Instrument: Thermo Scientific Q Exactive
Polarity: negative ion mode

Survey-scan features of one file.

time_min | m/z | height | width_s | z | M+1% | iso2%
1.98 | 177.860 | 4.2e4 | 16 | - | - | -
1.98 | 218.006 | 4.0e4 | 18 | - | - | -
1.98 | 204.942 | 3.7e4 | 17 | - | - | -
1.99 | 130.017 | 6.9e4 | 14 | - | - | -
1.99 | 180.860 | 6.7e4 | 18 | - | - | -
1.99 | 178.859 | 4.4e4 | 15 | - | - | -
1.99 | 125.036 | 3.0e4 | 18 | - | - | -
2.00 | 155.866 | 1.6e5 | 15 | - | - | -
2.00 | 149.024 | 1.2e5 | 18 | - | - | -
2.00 | 236.971 | 3.8e4 | 12 | - | - | -
2.00 | 136.893 | 3.6e4 | 16 | - | - | -
2.00 | 206.942 | 3.2e4 | 17 | - | - | -
2.01 | 201.025 | 2.5e5 | 23 | 1 | 6 | 14
2.01 | 179.038 | 1.2e5 | 23 | - | - | -
2.01 | 119.017 | 1.0e5 | 21 | - | - | -
2.01 | 234.976 | 8.9e4 | 15 | - | - | -
2.01 | 148.028 | 6.1e4 | 11 | - | - | -
2.01 | 146.966 | 4.4e4 | 9 | - | - | -
2.01 | 156.998 | 3.0e4 | 18 | - | - | -
2.01 | 203.799 | 2.8e4 | 13 | - | - | -
2.02 | 153.869 | 2.6e5 | 16 | - | - | -
2.02 | 141.070 | 1.8e5 | 8 | - | - | -
2.02 | 159.905 | 5.4e4 | 9 | - | - | -
2.02 | 218.993 | 4.9e4 | 11 | - | - | -
2.02 | 114.936 | 4.2e4 | 8 | - | - | -
2.02 | 217.997 | 3.4e4 | 11 | - | - | -
2.02 | 202.026 | 3.3e4 | 15 | - | - | -
2.02 | 127.997 | 3.1e4 | 13 | - | - | -
2.02 | 127.874 | 2.9e4 | 22 | - | - | -
2.02 | 119.077 | 2.8e4 | 8 | - | - | -
2.03 | 182.930 | 3.3e5 | 7 | 1 | 13 | 36
2.03 | 209.949 | 1.0e5 | 6 | - | - | -
2.03 | 152.884 | 4.1e4 | 14 | - | - | -
2.03 | 174.861 | 3.9e4 | 15 | - | - | -
2.03 | 232.975 | 3.0e4 | 15 | - | - | -
2.03 | 210.931 | 2.8e4 | 25 | - | - | -
2.04 | 125.899 | 2.6e5 | 16 | - | - | -
2.04 | 140.963 | 1.7e5 | 7 | - | - | -
2.04 | 127.897 | 1.4e5 | 14 | - | - | -
2.04 | 131.014 | 9.6e4 | 13 | - | - | -
2.04 | 223.020 | 8.5e4 | 12 | - | - | -
2.04 | 126.905 | 8.0e4 | 13 | - | - | -
2.05 | 173.968 | 6.7e4 | 53 | - | - | -
2.05 | 150.887 | 4.0e4 | 14 | - | - | -
2.06 | 231.077 | 6.0e4 | 10 | - | - | -
2.06 | 200.961 | 5.5e4 | 20 | - | - | -
2.06 | 157.863 | 3.0e4 | 11 | - | - | -
2.07 | 216.981 | 5.4e4 | 21 | - | - | -
2.10 | 71.014 | 1.8e5 | 21 | - | - | -
2.11 | 176.961 | 9.4e4 | 44 | - | - | -
2.11 | 132.886 | 3.8e4 | 29 | - | - | -
2.12 | 170.911 | 3.5e4 | 39 | - | - | -
2.13 | 178.051 | 2.8e5 | 12 | 1 | 8 | -
2.15 | 464.301 | 3.3e4 | 6 | - | - | -
2.16 | 163.988 | 4.6e4 | 36 | - | - | -
2.17 | 189.040 | 2.9e4 | 8 | - | - | -
2.19 | 208.991 | 5.9e4 | 37 | - | - | -
2.23 | 252.998 | 3.5e4 | 38 | - | - | -
2.25 | 166.018 | 6.3e4 | 23 | - | - | -
2.26 | 168.914 | 5.2e4 | 41 | - | - | -
2.29 | 146.028 | 5.0e4 | 16 | - | - | -
2.29 | 173.004 | 4.7e4 | 4 | - | - | -
2.29 | 278.938 | 3.0e4 | 39 | - | - | -
2.30 | 164.984 | 8.3e4 | 38 | - | - | -
2.33 | 152.937 | 2.8e4 | 37 | - | - | -
2.34 | 285.972 | 2.8e4 | 24 | - | - | -
2.36 | 92.899 | 2.9e4 | 26 | - | - | -
2.39 | 286.968 | 3.8e4 | 26 | - | - | -
2.40 | 92.957 | 3.1e4 | 13 | - | - | -
2.42 | 200.932 | 6.1e4 | 18 | - | - | -
2.42 | 183.999 | 5.8e4 | 18 | - | - | -
2.43 | 92.899 | 3.0e4 | 11 | - | - | -
2.45 | 91.967 | 1.1e5 | 11 | - | - | -
2.45 | 116.004 | 1.0e5 | 16 | - | - | -
2.45 | 146.967 | 7.6e4 | 11 | - | - | -
2.45 | 358.980 | 6.0e4 | 10 | - | - | -
2.45 | 332.478 | 5.3e4 | 10 | - | - | -
2.45 | 407.989 | 4.7e4 | 9 | - | - | -
2.45 | 382.486 | 3.3e4 | 8 | - | - | -
2.45 | 694.667 | 3.0e4 | 9 | - | - | -
2.46 | 123.949 | 3.3e5 | 12 | - | - | -
2.46 | 125.946 | 3.1e5 | 12 | - | - | -
2.46 | 328.484 | 2.3e5 | 10 | - | - | -
2.46 | 330.481 | 2.2e5 | 10 | - | - | -
2.46 | 199.970 | 1.8e5 | 12 | - | - | -
2.46 | 106.923 | 1.7e5 | 12 | - | - | -
2.46 | 355.985 | 1.3e5 | 9 | - | - | -
2.46 | 303.980 | 1.3e5 | 12 | - | - | -
2.46 | 354.986 | 1.3e5 | 9 | - | - | -
2.46 | 460.992 | 1.1e5 | 10 | 1 | 47 | -
2.46 | 327.486 | 1.0e5 | 10 | - | - | -
2.46 | 246.982 | 1.0e5 | 10 | - | - | -
2.46 | 127.944 | 9.8e4 | 12 | - | - | -
2.46 | 357.982 | 7.3e4 | 9 | - | - | -
2.46 | 110.917 | 5.7e4 | 11 | - | - | -
2.46 | 409.986 | 5.2e4 | 11 | - | - | -
2.46 | 353.987 | 4.9e4 | 8 | - | - | -
2.46 | 237.003 | 4.7e4 | 18 | - | - | -
2.46 | 169.007 | 4.6e4 | 14 | - | - | -
2.46 | 498.990 | 4.2e4 | 10 | - | - | -
2.46 | 466.983 | 4.1e4 | 12 | - | - | -
2.46 | 500.322 | 3.6e4 | 10 | - | - | -
2.46 | 383.485 | 3.5e4 | 10 | - | - | -
2.46 | 252.974 | 3.4e4 | 12 | - | - | -
2.46 | 488.492 | 2.8e4 | 10 | - | - | -
2.46 | 384.483 | 2.8e4 | 9 | - | - | -
2.47 | 329.483 | 2.6e5 | 10 | - | - | -
2.47 | 248.979 | 1.9e5 | 11 | - | - | -
2.47 | 301.983 | 1.8e5 | 10 | - | - | -
2.47 | 108.920 | 1.6e5 | 12 | - | - | -
2.47 | 356.983 | 1.5e5 | 9 | - | - | -
2.47 | 462.989 | 1.5e5 | 11 | 1 | 33 | 73
2.47 | 331.480 | 1.2e5 | 10 | - | - | -
2.47 | 250.976 | 1.1e5 | 11 | - | - | -
2.47 | 299.986 | 6.7e4 | 12 | - | - | -
2.47 | 498.325 | 5.8e4 | 8 | - | - | -
2.47 | 182.002 | 5.7e4 | 18 | - | - | -
2.47 | 305.977 | 5.7e4 | 10 | - | - | -
2.47 | 171.004 | 4.6e4 | 16 | - | - | -
2.47 | 499.656 | 4.5e4 | 8 | - | - | -
2.47 | 490.489 | 4.3e4 | 9 | - | - | -
2.47 | 497.659 | 4.2e4 | 5 | - | - | -
2.47 | 515.992 | 3.7e4 | 10 | 1 | 45 | 96
2.47 | 235.006 | 3.7e4 | 15 | - | - | -
2.47 | 491.488 | 3.5e4 | 9 | 1 | 50 | -
2.47 | 435.489 | 3.4e4 | 6 | - | - | -
2.47 | 381.488 | 3.2e4 | 6 | - | - | -
2.47 | 411.983 | 3.2e4 | 12 | - | - | -
2.47 | 838.005 | 3.1e4 | 5 | - | - | -
2.47 | 694.001 | 3.0e4 | 6 | - | - | -
2.48 | 118.001 | 7.8e4 | 17 | - | - | -
2.48 | 94.991 | 6.0e4 | 24 | - | - | -
2.48 | 198.934 | 5.0e4 | 19 | - | - | -
2.48 | 178.950 | 4.6e4 | 12 | - | - | -
2.48 | 222.010 | 4.4e4 | 16 | - | - | -
2.48 | 176.952 | 3.7e4 | 12 | - | - | -
2.48 | 489.491 | 3.7e4 | 10 | - | - | -
2.48 | 226.005 | 2.9e4 | 14 | - | - | -
2.49 | 224.007 | 5.4e4 | 16 | - | - | -
2.49 | 202.929 | 3.2e4 | 18 | - | - | -
2.50 | 242.961 | 4.3e4 | 24 | - | - | -
2.50 | 148.864 | 3.3e4 | 35 | - | - | -
2.51 | 144.870 | 1.0e5 | 39 | - | - | -
2.51 | 146.867 | 9.9e4 | 39 | - | - | -
2.52 | 96.922 | 2.3e5 | 41 | - | - | -
2.52 | 139.985 | 5.0e4 | 11 | - | - | -
2.53 | 108.902 | 8.1e4 | 38 | - | - | -
2.53 | 110.899 | 5.2e4 | 39 | - | - | -
2.54 | 130.957 | 1.2e5 | 35 | - | - | -
2.54 | 167.989 | 6.2e4 | 9 | - | - | -
2.54 | 132.954 | 5.6e4 | 35 | - | - | -
2.54 | 173.004 | 5.0e4 | 22 | - | - | -
2.54 | 207.994 | 4.7e4 | 6 | - | - | -
2.54 | 126.905 | 4.0e4 | 4 | - | - | -
2.54 | 162.023 | 3.5e4 | 7 | - | - | -
2.54 | 77.015 | 3.5e4 | 58 | - | - | -
2.54 | 252.002 | 3.2e4 | 35 | - | - | -
2.55 | 144.012 | 3.5e5 | 7 | - | - | -
2.55 | 192.959 | 1.4e5 | 45 | - | - | -
2.55 | 99.009 | 1.2e5 | 36 | - | - | -
2.55 | 152.002 | 6.2e4 | 6 | - | - | -
2.55 | 176.981 | 4.4e4 | 9 | - | - | -
2.56 | 190.037 | 8.5e4 | 7 | - | - | -
2.56 | 194.956 | 5.0e4 | 10 | - | - | -
2.56 | 117.976 | 3.6e4 | 14 | - | - | -
2.57 | 174.964 | 3.2e5 | 6 | 1 | 6 | 34
2.57 | 140.963 | 1.8e5 | 4 | - | - | -
2.57 | 216.981 | 1.7e5 | 5 | - | - | -
2.57 | 160.935 | 1.4e5 | 4 | - | - | -
2.57 | 149.024 | 1.2e5 | 4 | - | - | -
2.57 | 130.889 | 1.1e5 | 10 | 1 | 14 | -
2.57 | 131.014 | 1.0e5 | 4 | - | - | -
2.57 | 130.017 | 8.2e4 | 3 | - | - | -
2.57 | 173.968 | 7.5e4 | 5 | - | - | -
2.57 | 132.946 | 6.4e4 | 7 | - | - | -
2.57 | 204.043 | 5.8e4 | 8 | - | - | -
2.57 | 148.028 | 5.6e4 | 4 | - | - | -
2.57 | 218.031 | 5.5e4 | 4 | - | - | -
2.57 | 255.822 | 5.4e4 | 3 | - | - | -
2.57 | 219.027 | 5.1e4 | 4 | - | - | -
2.57 | 218.993 | 4.8e4 | 3 | - | - | -
2.57 | 200.961 | 4.6e4 | 4 | - | - | -
2.57 | 197.958 | 4.5e4 | 27 | - | - | -
2.57 | 618.176 | 3.9e4 | 17 | - | - | -
2.57 | 159.939 | 3.9e4 | 2 | - | - | -
2.57 | 217.035 | 3.7e4 | 3 | - | - | -
2.57 | 217.997 | 3.5e4 | 3 | - | - | -
2.58 | 126.905 | 1.9e5 | 2 | - | - | -
2.58 | 198.954 | 1.7e5 | 40 | - | - | -
2.58 | 302.066 | 1.3e5 | 5 | - | - | -
2.58 | 128.892 | 1.1e5 | 40 | - | - | -
2.58 | 252.942 | 8.4e4 | 6 | - | - | -
2.58 | 257.819 | 6.0e4 | 3 | - | - | -
2.59 | 141.070 | 2.3e5 | 2 | - | - | -
2.59 | 94.965 | 1.7e5 | 14 | - | - | -
2.59 | 166.836 | 1.5e5 | 5 | - | - | -
2.59 | 164.838 | 1.5e5 | 6 | - | - | -
2.59 | 79.957 | 8.5e4 | 10 | - | - | -
2.59 | 168.832 | 6.4e4 | 5 | - | - | -
2.59 | 304.063 | 5.3e4 | 4 | - | - | -
